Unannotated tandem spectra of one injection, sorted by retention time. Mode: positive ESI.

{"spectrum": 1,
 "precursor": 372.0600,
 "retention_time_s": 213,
 "mass": [111.0435,112.0465,129.0537,130.0572,143.0690,147.0640,148.0675,174.9906,268.9750,285.0075,286.0084,355.0667],
 "intensity": [645,35,999,73,46,644,51,42,14,66,17,14]}

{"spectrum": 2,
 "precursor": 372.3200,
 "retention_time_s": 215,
 "mass": [111.0434,112.0467,129.0536,130.0570,143.0688,147.0638,148.0674,174.9905,285.0073,286.0070,355.0661],
 "intensity": [639,37,999,95,38,661,39,45,71,16,16]}

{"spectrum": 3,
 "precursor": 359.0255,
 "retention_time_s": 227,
 "mass": [57.0702,68.0348,73.0469,91.0572,175.8521,342.9940,344.9743,347.8425,359.0267],
 "intensity": [66,43,248,999,42,184,80,54,307]}

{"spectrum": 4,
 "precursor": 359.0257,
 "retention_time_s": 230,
 "mass": [57.0704,73.0469,75.9540,81.9398,91.0573,238.1278,342.9939,344.9719,359.0251],
 "intensity": [90,293,63,62,999,69,114,105,319]}

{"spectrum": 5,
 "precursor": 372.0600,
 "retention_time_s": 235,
 "mass": [111.0435,112.0469,129.0537,130.0569,143.0691,147.0639,148.0670,174.9905,285.0064,355.0653],
 "intensity": [604,32,999,71,34,576,34,36,96,16]}

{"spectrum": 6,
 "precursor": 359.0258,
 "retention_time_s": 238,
 "mass": [71.0859,73.0468,91.0573,146.1775,285.0070,342.9947,359.0254],
 "intensity": [47,190,999,44,82,68,247]}

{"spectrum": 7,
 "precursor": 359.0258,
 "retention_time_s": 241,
 "mass": [57.0702,71.0323,73.0469,91.0573,129.0166,342.9930,359.0254],
 "intensity": [57,54,82,999,74,116,252]}

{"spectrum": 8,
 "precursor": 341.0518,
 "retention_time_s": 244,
 "mass": [73.0469,87.0439,87.1235,91.0572,92.0566,93.0370,105.0724,109.0673,225.0414,243.0491,268.9764,285.0067,286.0084],
 "intensity": [211,22,17,999,35,20,66,19,37,17,35,222,36]}

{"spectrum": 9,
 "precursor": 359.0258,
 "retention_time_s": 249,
 "mass": [57.0701,73.0468,85.1015,91.0572,92.0560,105.0721,180.8776,194.9036,268.9747,276.3159,285.0086,287.9348,342.9953,344.9764,359.0245],
 "intensity": [60,222,71,999,51,61,70,49,62,53,93,53,87,77,332]}

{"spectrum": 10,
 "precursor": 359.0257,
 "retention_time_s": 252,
 "mass": [54.0645,68.0280,73.0470,91.0573,92.0436,92.0566,312.2302,344.9726,359.0259],
 "intensity": [54,68,144,999,217,70,58,81,305]}

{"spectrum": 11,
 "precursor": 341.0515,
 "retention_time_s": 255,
 "mass": [51.0089,57.0702,73.0469,91.0572,93.0362,93.0541,101.0586,105.0727,109.1008,121.9955,190.9690,268.9745,285.0070,286.0073],
 "intensity": [13,28,185,999,32,19,22,33,15,14,15,37,211,36]}

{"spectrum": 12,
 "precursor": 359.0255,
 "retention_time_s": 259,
 "mass": [54.0317,57.0704,73.0469,85.9465,91.0572,92.0441,223.2203,342.9942,344.9741,359.0240],
 "intensity": [29,40,150,39,999,160,39,91,50,188]}

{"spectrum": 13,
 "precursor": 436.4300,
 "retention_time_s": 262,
 "mass": [149.0222,150.0253,167.0326,168.0865,270.9535,321.8439,339.0576,393.2269,412.8562,428.1542],
 "intensity": [999,126,133,21,23,19,24,26,24,26]}

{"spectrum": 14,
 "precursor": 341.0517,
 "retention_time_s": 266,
 "mass": [57.0703,59.0495,71.0859,73.0470,91.0572,92.0567,93.0543,101.0596,105.0720,132.0578,157.1478,223.8170,268.9755,285.0072,286.0079,287.0042,303.0167],
 "intensity": [35,15,19,209,999,18,21,19,26,14,14,16,56,193,31,21,16]}

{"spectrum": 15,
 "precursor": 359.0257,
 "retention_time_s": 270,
 "mass": [63.9337,65.0706,71.0857,73.0469,81.0692,85.9054,91.0573,95.0851,122.9805,134.1751,192.9847,285.0066,342.9936,344.9732,346.9744,347.8417,359.0255],
 "intensity": [34,37,50,236,43,40,999,65,38,50,39,59,99,54,43,43,250]}

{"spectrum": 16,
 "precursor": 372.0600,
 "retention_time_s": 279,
 "mass": [111.0435,112.0469,129.0537,130.0570,143.0690,147.0639,148.0674,174.9906,285.0072,286.0084,287.0038,303.0183,355.0667],
 "intensity": [594,54,999,75,42,625,58,17,97,26,13,11,33]}

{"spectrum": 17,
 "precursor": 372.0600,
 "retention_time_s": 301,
 "mass": [111.0435,112.0468,129.0537,130.0571,143.0688,147.0640,148.0675,161.0794,174.9904,268.9772,285.0065,286.0069,287.0051,355.0646],
 "intensity": [598,43,999,82,34,614,40,12,14,15,105,33,27,29]}

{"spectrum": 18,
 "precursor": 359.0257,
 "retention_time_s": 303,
 "mass": [57.0703,73.0469,74.8881,91.0573,92.0369,342.9909,359.0247],
 "intensity": [38,174,38,999,121,72,236]}

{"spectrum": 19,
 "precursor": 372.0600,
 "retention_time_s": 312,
 "mass": [111.0435,112.0467,129.0537,130.0571,143.0686,147.0639,148.0669,161.0788,167.0550,174.9907,285.0069,286.0063,287.0064,299.0579,355.0655],
 "intensity": [593,74,999,75,51,596,59,16,10,26,109,28,25,11,25]}

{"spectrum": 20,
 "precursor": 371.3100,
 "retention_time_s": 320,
 "mass": [111.0435,112.0469,129.0537,130.0572,143.0690,147.0639,148.0671,174.9908,285.0075,286.0069,327.0739,355.0654],
 "intensity": [634,47,999,67,35,639,49,15,107,14,12,27]}

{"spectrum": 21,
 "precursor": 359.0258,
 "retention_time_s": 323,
 "mass": [54.9038,57.0704,73.0470,91.0572,179.1985,249.2416,342.9944,343.9965,359.0256],
 "intensity": [30,38,200,999,39,46,173,43,347]}

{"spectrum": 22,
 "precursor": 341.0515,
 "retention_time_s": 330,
 "mass": [57.0701,59.0494,73.0471,79.0214,91.0571,92.0567,93.0363,105.0723,266.0682,268.9756,285.0081,286.0082],
 "intensity": [27,16,216,16,999,19,19,29,17,66,160,25]}

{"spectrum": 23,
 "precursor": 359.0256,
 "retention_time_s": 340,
 "mass": [51.0201,73.0470,91.0572,105.0724,342.9928,344.9735,359.0250],
 "intensity": [53,97,999,62,137,74,284]}

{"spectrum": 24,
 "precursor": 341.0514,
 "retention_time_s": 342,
 "mass": [73.0470,77.9591,91.0572,92.0563,93.0365,101.0594,105.0724,154.0467,154.0878,210.8195,268.9766,285.0068,286.0083,303.0188],
 "intensity": [210,14,999,23,19,19,34,19,17,18,67,196,27,29]}

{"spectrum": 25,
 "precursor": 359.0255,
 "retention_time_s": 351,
 "mass": [50.0562,61.9404,73.0471,84.9961,91.0572,92.0444,344.9727,359.0253],
 "intensity": [45,52,105,60,999,135,133,344]}

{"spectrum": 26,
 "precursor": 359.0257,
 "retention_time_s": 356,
 "mass": [73.0470,91.0572,106.0609,109.1015,151.8310,324.9835,342.9937,344.9744,359.0248],
 "intensity": [144,999,29,39,32,36,54,61,218]}

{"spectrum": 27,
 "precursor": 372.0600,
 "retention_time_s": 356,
 "mass": [111.0435,112.0470,129.0537,130.0568,143.0690,147.0640,148.0669,174.9905,268.9756,285.0075,286.0076,287.0039,303.0166],
 "intensity": [625,37,999,69,35,583,36,33,14,95,34,14,12]}

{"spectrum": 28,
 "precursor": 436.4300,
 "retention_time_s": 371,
 "mass": [149.0222,150.0255,151.0265,167.0326,243.0018,279.9979,301.2874,391.7358],
 "intensity": [999,117,14,153,20,19,21,22]}

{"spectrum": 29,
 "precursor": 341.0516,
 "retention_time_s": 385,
 "mass": [54.9957,57.0704,59.0494,73.0469,79.0209,85.1013,91.0572,92.0442,92.0561,93.0541,95.9034,101.0593,105.0720,268.9769,285.0072,286.0083,303.0160],
 "intensity": [13,32,24,206,16,17,999,62,16,20,18,22,33,67,186,38,16]}

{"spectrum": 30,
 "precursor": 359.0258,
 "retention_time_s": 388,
 "mass": [57.0704,66.0929,73.0470,91.0572,93.0535,98.9837,163.9424,186.0833,203.8998,255.0423,262.0560,285.0072,344.9720,359.0252],
 "intensity": [43,34,157,999,39,39,38,46,42,41,40,62,60,187]}

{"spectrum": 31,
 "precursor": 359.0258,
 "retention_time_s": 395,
 "mass": [71.0856,72.9107,73.0469,91.0572,264.1245,328.9249,344.9754,349.0128,359.0255],
 "intensity": [55,52,245,999,75,62,75,63,254]}

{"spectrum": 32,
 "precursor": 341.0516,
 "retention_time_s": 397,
 "mass": [57.0701,73.0469,75.0265,91.0572,92.0378,92.0563,93.0362,101.0594,105.0326,105.0721,247.8551,249.0099,268.9769,285.0070,286.0084,304.0190,324.9840],
 "intensity": [26,201,14,999,23,21,27,24,15,18,17,17,35,204,20,18,27]}

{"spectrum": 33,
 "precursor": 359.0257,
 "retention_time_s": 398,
 "mass": [57.0704,73.0470,91.0572,198.1381,261.8391,263.8317,330.1496,342.9944,344.9733,359.0252],
 "intensity": [49,209,999,38,39,41,50,56,57,267]}

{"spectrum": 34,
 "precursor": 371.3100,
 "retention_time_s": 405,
 "mass": [111.0435,112.0469,129.0537,130.0569,143.0688,147.0640,148.0674,161.0789,174.9904,285.0078,286.0066,355.0673],
 "intensity": [620,45,999,58,49,646,50,11,12,90,28,13]}

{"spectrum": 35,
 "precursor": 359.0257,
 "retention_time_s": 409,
 "mass": [71.0856,73.0468,91.0572,92.0373,285.0079,342.9946,344.9746,345.9725,359.0256],
 "intensity": [53,112,999,133,68,83,51,56,271]}

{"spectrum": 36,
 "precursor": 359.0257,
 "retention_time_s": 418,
 "mass": [57.0702,72.0012,73.0469,91.0573,92.0445,183.8542,300.7179,359.0251],
 "intensity": [134,60,80,999,183,67,66,408]}

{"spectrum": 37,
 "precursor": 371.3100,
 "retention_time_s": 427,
 "mass": [111.0435,112.0469,129.0537,130.0572,143.0689,147.0639,148.0670,161.0795,174.9903,285.0077,287.0054,303.0164,355.0648],
 "intensity": [582,48,999,68,37,634,63,26,27,71,11,11,10]}

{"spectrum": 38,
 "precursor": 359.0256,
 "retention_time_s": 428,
 "mass": [73.0470,83.0856,91.0572,92.0366,137.8882,249.0124,321.0257,342.9989,344.9699,359.0245],
 "intensity": [95,54,999,163,65,71,83,81,102,319]}

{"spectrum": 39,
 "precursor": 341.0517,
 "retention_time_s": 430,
 "mass": [57.0703,73.0469,91.0572,92.0373,105.0723,249.0107,268.9763,285.0068,286.0070],
 "intensity": [23,177,999,97,26,23,30,139,28]}

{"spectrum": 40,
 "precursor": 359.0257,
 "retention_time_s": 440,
 "mass": [71.0856,73.0469,91.0572,342.9924,344.9734,359.0262],
 "intensity": [101,171,999,91,92,165]}

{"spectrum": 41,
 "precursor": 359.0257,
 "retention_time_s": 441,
 "mass": [60.0179,72.0634,73.0470,91.0572,92.0373,226.2845,291.3440,342.9943,359.0251],
 "intensity": [36,37,171,999,68,46,54,43,242]}

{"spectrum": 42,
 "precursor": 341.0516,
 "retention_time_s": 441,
 "mass": [57.0702,73.0469,88.0752,91.0572,92.0445,92.0562,93.0359,101.0593,105.0725,109.0681,133.9944,249.0137,268.9761,285.0072,286.0069],
 "intensity": [20,211,19,999,109,18,29,17,33,25,19,19,40,191,28]}

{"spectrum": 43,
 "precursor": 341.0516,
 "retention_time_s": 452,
 "mass": [57.0702,73.0469,80.9183,83.9345,91.0572,92.0458,93.0364,101.0589,105.0730,109.0674,149.8398,211.1313,268.9762,285.0065,303.0191],
 "intensity": [27,186,19,19,999,58,26,32,25,23,23,22,46,191,33]}

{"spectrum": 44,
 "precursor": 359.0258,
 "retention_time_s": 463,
 "mass": [71.0856,73.0470,82.8905,91.0571,118.8834,250.7901,256.7213,270.0562,344.9745,359.0250],
 "intensity": [70,262,74,999,67,65,72,61,70,360]}

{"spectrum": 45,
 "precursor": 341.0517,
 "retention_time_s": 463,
 "mass": [59.9930,73.0469,89.0159,91.0572,92.0365,104.9009,231.8877,268.9764,285.0064,286.0082,287.0032,303.0191,324.9831,338.9696],
 "intensity": [17,205,18,999,21,19,22,29,199,21,28,31,23,20]}

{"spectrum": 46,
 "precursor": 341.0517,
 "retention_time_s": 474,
 "mass": [52.9020,53.9635,55.9511,73.0470,91.0572,92.0562,101.0591,105.0724,128.1407,267.0227,268.9754,285.0070],
 "intensity": [17,15,16,203,999,20,28,27,20,20,87,211]}

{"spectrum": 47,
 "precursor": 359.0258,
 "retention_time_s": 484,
 "mass": [73.0469,91.0572,92.0450,92.0567,173.2258,342.9946,344.9744,359.0262],
 "intensity": [105,999,137,80,64,90,91,258]}

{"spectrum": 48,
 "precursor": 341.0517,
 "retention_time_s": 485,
 "mass": [57.0703,73.0469,91.0572,92.0376,92.0567,101.0592,105.0723,143.0863,196.2242,245.8578,264.0342,285.0066,286.0071],
 "intensity": [30,200,999,72,26,23,40,48,24,23,24,245,46]}

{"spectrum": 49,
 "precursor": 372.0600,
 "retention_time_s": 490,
 "mass": [111.0435,112.0468,129.0537,130.0568,143.0691,147.0640,148.0673,161.0798,174.9909,285.0079],
 "intensity": [650,40,999,80,34,618,51,11,45,52]}

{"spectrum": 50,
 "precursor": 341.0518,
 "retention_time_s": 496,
 "mass": [55.9893,57.0703,59.0495,73.0468,91.0572,92.0564,99.1144,101.0595,105.0725,143.0863,184.1479,285.0059],
 "intensity": [18,24,26,162,999,28,25,31,32,49,25,168]}

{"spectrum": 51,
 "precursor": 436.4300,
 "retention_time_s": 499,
 "mass": [125.0136,145.0393,149.0221,150.0255,157.0825,167.0327,376.4066,410.8495],
 "intensity": [14,16,999,104,19,131,28,24]}

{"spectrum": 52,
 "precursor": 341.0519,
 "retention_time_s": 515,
 "mass": [57.0702,73.0468,91.0572,101.0593,126.9107,268.9750,285.0080],
 "intensity": [52,230,999,36,33,40,197]}

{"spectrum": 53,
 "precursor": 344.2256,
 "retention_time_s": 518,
 "mass": [51.9665,73.0471,89.0596,91.0571,93.0541,98.9839,133.0849,134.0885,174.9919,239.9942,279.9423,287.0067,325.2885],
 "intensity": [31,148,999,505,30,588,336,30,57,29,31,35,32]}

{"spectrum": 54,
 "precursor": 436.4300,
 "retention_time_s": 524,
 "mass": [149.0221,150.0252,167.0322,325.1540,346.3645,392.4581],
 "intensity": [999,109,112,24,22,29]}

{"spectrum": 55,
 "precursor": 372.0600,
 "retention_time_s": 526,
 "mass": [111.0435,112.0466,129.0537,130.0569,133.0849,143.0690,147.0640,148.0671,174.9910,285.0073,303.0174],
 "intensity": [608,41,999,88,18,31,681,42,35,49,10]}

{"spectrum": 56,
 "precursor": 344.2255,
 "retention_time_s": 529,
 "mass": [73.0469,89.0595,91.0571,92.0451,98.9839,133.0849,174.9917,177.1109,285.0048],
 "intensity": [56,999,426,50,401,428,31,27,33]}

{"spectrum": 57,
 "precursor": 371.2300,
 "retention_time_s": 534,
 "mass": [111.0435,112.0467,129.0537,130.0569,133.0845,143.0692,147.0640,148.0675,174.9908,285.0069,286.0063],
 "intensity": [619,46,999,78,23,38,599,29,14,40,11]}

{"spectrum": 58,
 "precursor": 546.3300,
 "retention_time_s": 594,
 "mass": [157.0823,158.0860,210.8286,229.1534,413.2604,414.2666,423.6771,474.2126,480.9609],
 "intensity": [999,38,40,102,475,73,55,52,62]}

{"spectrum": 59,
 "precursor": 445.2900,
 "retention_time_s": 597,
 "mass": [124.0798,133.0852,149.0223,171.0159,177.1106,269.1692,359.0256,380.0982],
 "intensity": [44,272,999,43,96,54,107,68]}

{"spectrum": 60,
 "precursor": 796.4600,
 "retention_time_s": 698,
 "mass": [158.0910,163.0740,175.1176,181.0844,485.2715,486.2735,517.2977,518.3002,534.3240,535.3135,536.3121,565.3190,608.3239,609.3269,610.3306,714.4029,732.4113,733.4141,734.4138,762.4216,763.4247,764.4295],
 "intensity": [117,134,543,335,212,119,420,172,509,567,224,113,575,268,90,108,460,286,90,999,610,200]}

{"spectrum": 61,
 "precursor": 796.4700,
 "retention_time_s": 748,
 "mass": [485.2724,517.2972,518.2993,534.3242,535.3110,536.3118,565.3193,608.3242,609.3311,639.8610,640.3624,648.8654,649.3697,649.8691,685.3736,714.4026,732.4120,733.4150,762.4219,762.9209,763.4247,764.4286],
 "intensity": [93,148,72,143,207,72,69,261,102,81,88,120,76,58,57,98,251,163,999,92,542,181]}

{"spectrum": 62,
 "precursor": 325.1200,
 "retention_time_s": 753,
 "mass": [97.0644,98.9838,115.0747,116.9942,117.0904,174.9907,268.9750,285.0069,325.1229],
 "intensity": [12,999,78,19,48,168,37,25,369]}

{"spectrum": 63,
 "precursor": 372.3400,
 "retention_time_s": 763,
 "mass": [107.9662,111.0434,112.0471,124.0860,129.0537,130.0572,143.0691,147.0640,148.0673,166.9669,354.3327],
 "intensity": [20,654,57,45,999,86,45,608,39,12,56]}

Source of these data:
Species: Theonella swinhoei
MS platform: Q Exactive
Strain: yellow chemotype
Data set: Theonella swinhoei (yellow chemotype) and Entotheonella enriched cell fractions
